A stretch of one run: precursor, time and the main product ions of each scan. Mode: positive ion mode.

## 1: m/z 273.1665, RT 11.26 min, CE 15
124.0905 406
145.0621 999
147.0818 660
157.0869 796
165.0664 305
166.9909 254
179.1021 322
200.9858 694
202.1061 322
258.2181 457
273.1674 518

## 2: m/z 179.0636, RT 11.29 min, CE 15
106.0658 657
122.0919 999
132.0663 526
135.0141 868
136.0187 394
136.0638 368
164.0970 526
166.9856 946

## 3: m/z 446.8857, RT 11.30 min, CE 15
177.9813 878
244.7696 575
335.2034 454
352.9372 848
367.0349 636
383.1653 666
425.1543 545
429.2457 999

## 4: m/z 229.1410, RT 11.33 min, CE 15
100.9561 75
117.0579 70
128.0600 75
132.0794 176
137.9658 135
144.0548 75
147.0907 105
172.1656 171
188.1143 89
199.1249 100
229.1413 999

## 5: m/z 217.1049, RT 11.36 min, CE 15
108.0536 418
116.0621 418
125.0302 431
132.9683 509
133.0613 745
134.0968 345
145.0629 254
148.0475 400
149.0620 418
154.0530 472
156.1007 999
160.0524 254
163.0779 345
175.0401 345
184.1101 291
191.1310 654
206.1261 472
206.9458 436

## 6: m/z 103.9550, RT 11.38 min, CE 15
104.2776 999

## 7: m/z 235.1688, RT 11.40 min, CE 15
112.9924 700
119.0859 749
161.0085 999
179.1069 800
180.1104 749
191.1177 999

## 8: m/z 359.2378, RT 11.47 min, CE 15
158.9640 239
182.9417 123
241.9822 116
255.1557 159
257.0640 188
263.0942 348
304.8000 224
317.1705 152
328.0879 123
338.1349 275
352.2557 253
359.2402 999

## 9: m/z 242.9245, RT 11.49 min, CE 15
103.0550 833
142.0736 571
146.1069 571
158.0959 452
173.0827 738
178.9686 714
184.0981 497
187.7875 999
191.0718 357
202.1457 452
204.1217 380
220.0599 452

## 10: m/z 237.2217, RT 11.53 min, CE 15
124.0533 359
137.9246 589
140.0292 794
159.0901 768
164.1213 487
206.1243 461
217.0289 410
220.1210 359
232.1070 717
235.0653 999

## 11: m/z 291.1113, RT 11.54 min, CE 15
134.9816 897
181.0535 589
184.8917 794
201.0440 384
213.0749 999
236.2089 461
241.0620 589
243.0938 359
249.0463 384
253.2759 769
269.9732 509
275.2234 769

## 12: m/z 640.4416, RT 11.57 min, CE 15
134.9506 296
218.8082 557
232.8102 405
294.0562 477
308.1427 369
347.7748 419
355.9819 332
364.9563 520
394.3120 304
471.5738 390
473.0704 325
519.9958 289
543.5677 679
558.6699 296
586.1331 347
617.0715 289
636.1812 289
640.4463 999

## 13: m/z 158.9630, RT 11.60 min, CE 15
109.0389 999
115.0546 777
133.0800 639
143.0754 472

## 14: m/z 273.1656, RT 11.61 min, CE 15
135.9821 470
138.0632 910
161.1171 675
163.0765 999
165.0710 441
189.0895 646
199.1518 558
201.0912 999
205.0651 522
214.9155 470
215.1137 500
216.0272 705
235.1721 764
239.0575 617
260.1180 969

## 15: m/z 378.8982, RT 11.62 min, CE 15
110.9767 999
120.0537 483
162.0687 644
195.0044 580
209.1887 774
237.1402 580
243.7978 741
247.0933 451
249.0434 709
252.1009 516
260.0668 774
313.9232 612
317.0413 935
328.0467 612

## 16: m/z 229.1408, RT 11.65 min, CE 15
108.0220 250
118.0650 393
141.0105 410
147.1060 250
148.0898 464
151.0352 678
159.0160 410
163.0523 321
173.1095 464
174.1261 268
181.0894 268
229.1387 999

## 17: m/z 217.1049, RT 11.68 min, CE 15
119.0477 413
124.0205 999
146.0754 560
146.0941 755
146.1078 731
165.1056 512
178.1072 950
181.0275 512
201.0483 512
202.0286 463
217.1038 536

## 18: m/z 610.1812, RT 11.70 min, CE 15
147.0626 138
147.0671 187
221.0823 529
222.0867 116
248.9897 93
266.9972 756
267.9951 89
268.9928 159
281.0515 596
282.0518 98
283.0483 104
355.0681 999
356.0637 211
356.0709 321
357.0709 139
400.9775 171
400.9875 140
610.1776 111

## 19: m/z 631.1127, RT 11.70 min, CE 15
187.8645 290
240.0416 308
308.7952 335
391.7859 381
422.4555 281
445.0404 426
452.2017 381
471.3590 254
499.8919 227
528.4894 263
558.1708 281
558.6926 281
562.3068 789
593.7598 236
604.9206 344
612.0221 308
629.4505 272
631.1163 999

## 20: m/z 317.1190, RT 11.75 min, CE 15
199.1311 244
236.1024 271
239.0373 234
258.1344 333
277.1995 197
317.1230 999

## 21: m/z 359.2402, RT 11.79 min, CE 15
122.0605 110
195.0137 123
226.0506 219
231.1211 123
248.9338 103
260.1193 226
261.1171 103
269.3005 96
280.9344 96
282.2144 123
310.0680 357
317.1208 103
332.7884 363
359.2368 999

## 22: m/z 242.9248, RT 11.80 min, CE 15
107.0600 632
132.0553 958
161.0976 501
173.0608 999
174.0870 414
175.8518 414
201.0757 498
216.0647 327
227.1067 632

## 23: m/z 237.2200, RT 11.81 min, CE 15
123.1153 485
157.0939 400
179.1062 506
181.1125 428
186.1053 485
195.9985 457
225.1217 714
226.1067 999

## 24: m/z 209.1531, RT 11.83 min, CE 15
101.0351 421
106.0751 378
108.0565 916
134.0736 332
137.0591 291
139.1801 291
145.1756 291
154.1828 465
157.8619 581
158.9193 378
174.1340 436
174.9943 421
183.1352 392
184.0064 406
197.8768 407
204.0308 436
205.9813 392
209.1537 999

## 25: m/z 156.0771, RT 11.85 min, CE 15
115.0543 999
130.0627 580
143.0729 483

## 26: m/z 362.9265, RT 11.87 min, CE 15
112.9239 416
115.8954 416
116.8666 805
136.9725 416
196.0147 389
207.0791 777
318.8834 527
334.8580 999
351.1467 721

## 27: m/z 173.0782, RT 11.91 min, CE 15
117.0579 599
118.1525 919
130.0088 999
133.0659 959
139.0048 719
146.0913 999
149.0162 639

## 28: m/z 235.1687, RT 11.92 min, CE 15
107.0701 400
108.0540 420
111.0825 999
118.0531 619
118.0638 280
137.0563 539
175.8021 639
179.1070 480
194.0232 819
205.0808 619
206.1238 460
209.0861 400
212.0322 280
231.1074 340
235.1672 324

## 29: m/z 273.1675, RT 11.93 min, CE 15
150.0273 581
158.9144 272
174.0631 291
174.1107 636
181.9117 581
188.1088 418
241.1028 272
258.1678 381
261.0741 527
273.1683 999

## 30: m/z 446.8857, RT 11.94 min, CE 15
106.9492 313
107.9677 999
149.0213 411
168.0801 294
175.1475 529
182.0844 646
184.9429 274
342.8216 294
369.2995 392
405.9782 353
407.2186 353
417.0860 431

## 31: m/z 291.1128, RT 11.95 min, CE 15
129.0216 999
134.9875 217
143.0060 293
151.1249 358
164.0600 152
171.1154 206
179.0357 348
187.0646 163
205.1075 152
207.0374 185
217.0467 163
221.0729 228
230.0607 261
245.1067 195
247.0352 195
251.0371 206

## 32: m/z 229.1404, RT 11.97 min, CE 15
100.9642 67
132.0558 67
133.8996 118
145.0973 75
146.0807 87
150.0748 106
151.0359 87
161.0951 71
168.1754 90
173.0970 87
175.0758 106
185.1078 87
187.0954 118
188.0918 63
194.1723 118
199.1367 130
220.1066 122
229.1395 999

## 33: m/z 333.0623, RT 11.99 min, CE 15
119.0868 288
174.0842 384
191.0754 418
210.8452 692
212.0974 442
254.1377 307
273.0480 384
281.2399 730
290.1671 403
293.1295 307
313.8631 634
333.0596 999

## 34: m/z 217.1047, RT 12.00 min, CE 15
118.9223 454
120.0778 780
128.0585 878
151.0286 999
155.0831 575
170.0974 636
205.1232 757

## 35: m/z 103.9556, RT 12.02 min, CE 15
102.3362 999

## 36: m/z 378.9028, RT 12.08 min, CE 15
106.0541 349
243.0892 999
259.0645 349
337.1231 441
339.1501 395
375.8703 395

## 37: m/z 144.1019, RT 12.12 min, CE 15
133.6988 908
142.0658 999

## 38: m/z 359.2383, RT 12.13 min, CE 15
147.0899 66
164.0190 70
191.0262 86
196.9684 74
221.1791 82
249.2299 137
253.0014 113
256.1339 101
279.1247 59
297.9414 94
324.2509 62
359.2367 999

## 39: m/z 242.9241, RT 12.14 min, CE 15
119.0177 500
124.0846 764
133.9412 441
141.0660 529
145.0602 764
161.0785 529
175.1122 735
178.0778 558
189.0480 558
198.1307 911
201.1041 999
202.1095 558
228.1750 525

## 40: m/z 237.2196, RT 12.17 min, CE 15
111.0808 999
124.0491 407
144.9997 351
152.0602 796
179.0914 407
187.0244 444
212.0369 462

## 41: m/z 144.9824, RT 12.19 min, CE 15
105.9541 999

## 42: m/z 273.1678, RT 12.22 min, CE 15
131.0828 223
137.0090 631
160.1120 486
170.0959 289
202.0518 184
257.0370 263
273.1650 999

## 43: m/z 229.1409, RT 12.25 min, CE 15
115.0567 229
116.0491 141
117.0559 290
122.0714 193
149.0791 208
151.0408 171
202.0968 164
203.0181 365
204.1340 164
215.0554 208
217.2427 216
219.0738 208
227.1959 170
229.1371 999

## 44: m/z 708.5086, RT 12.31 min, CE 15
190.0499 169
234.9138 259
333.7769 169
356.8350 289
386.6601 187
439.1989 170
439.2079 200
495.2664 999
496.2692 572
516.1682 451
519.6100 175
552.3375 175
556.6379 199
584.9382 205
607.3866 307
663.4485 412
664.4451 301
708.5081 756

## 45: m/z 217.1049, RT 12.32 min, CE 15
117.0710 692
121.0689 999
133.0492 768
137.0458 615
146.0968 653
160.1065 615
173.1243 577
214.0852 615
214.2670 884

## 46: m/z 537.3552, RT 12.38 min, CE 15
132.9844 699
196.8650 494
212.9578 500
219.0704 999
236.1235 566
245.1001 766
281.0122 666
281.0577 566
307.8593 999
344.0152 566
350.0340 633
355.1504 500
537.3553 500

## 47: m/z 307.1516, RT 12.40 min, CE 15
108.0441 372
112.9916 50
127.0477 64
127.0515 42
141.0555 87
154.0586 41
154.0644 75
156.0076 50
156.0119 51
156.0763 999
170.0634 42
173.0596 108
190.0867 62
207.8570 40
218.0225 63
230.0807 125
234.7749 78
245.1015 104

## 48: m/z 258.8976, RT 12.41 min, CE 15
105.0696 580
132.0814 258
133.9999 435
158.9939 999
164.9432 709
173.0821 628
175.1072 500
179.0415 370
246.9307 596

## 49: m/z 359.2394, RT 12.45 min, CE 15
183.0709 324
196.9174 176
218.8861 194
247.0651 139
255.1579 174
317.8672 231
321.2348 213
356.9311 324
359.2374 999

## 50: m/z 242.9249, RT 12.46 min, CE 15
109.0651 874
144.0576 999
149.0192 774
160.1009 799
170.9588 674
173.0598 649
173.0986 450
173.1233 395
175.0771 549
185.0985 599
187.0993 699
198.7780 924
211.0247 400
225.1316 549

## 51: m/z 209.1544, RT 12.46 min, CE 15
105.0723 428
112.9216 771
143.0484 966
143.0822 713
152.0739 485
182.0727 599
191.0755 479
194.1283 514
209.1510 999

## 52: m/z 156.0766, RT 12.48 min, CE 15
100.1022 368
106.9489 368
110.9125 245
113.8390 719
119.0133 245
122.9247 648
123.9004 614
126.8431 263
130.0543 263
131.0480 999
134.0798 333
137.0657 456
141.0912 368
148.1282 298
149.9227 491

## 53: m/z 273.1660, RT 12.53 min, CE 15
109.1015 379
123.0672 655
132.8457 293
157.0172 241
174.9563 431
175.0961 362
194.0811 706
225.0431 305
231.1261 258
233.1605 276
245.1097 258
273.1666 999

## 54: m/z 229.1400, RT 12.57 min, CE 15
105.0245 258
105.0334 134
117.0442 107
123.0416 177
125.9507 134
133.0709 171
144.0451 91
144.0801 156
145.0883 134
146.0835 90
148.8982 97
158.0802 145
176.0077 102
176.1190 124
179.0332 102
212.0931 150
219.8255 107
229.1401 999

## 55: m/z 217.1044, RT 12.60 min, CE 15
100.0346 690
107.0476 592
115.0531 571
133.0129 428
133.0246 714
136.0176 404
136.9232 999
149.0591 904
165.1032 397
177.0907 809
181.0516 666
201.0215 476
202.0987 357
217.1059 547

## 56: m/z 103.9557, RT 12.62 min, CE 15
100.6278 581
101.1322 999
103.9522 509

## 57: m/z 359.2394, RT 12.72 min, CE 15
120.0790 330
170.8615 191
178.0811 181
188.8795 275
197.9831 170
212.1643 234
239.0035 287
256.0208 255
258.9421 479
275.1112 298
311.7744 223
359.2380 999

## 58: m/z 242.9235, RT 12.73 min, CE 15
104.0501 799
118.0591 466
131.0611 666
144.0551 466
145.1862 633
173.0574 500
173.0828 999
185.0722 665

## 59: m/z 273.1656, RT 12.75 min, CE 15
109.1016 460
119.9603 739
132.0028 280
183.0914 360
193.0168 360
206.1609 300
273.1649 999

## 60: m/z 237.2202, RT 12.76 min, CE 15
108.0866 283
111.0819 377
124.9918 999
136.0892 547
155.0611 320
171.0010 320
178.0755 377
208.1155 339

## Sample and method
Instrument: Waters SYNAPT G2-S
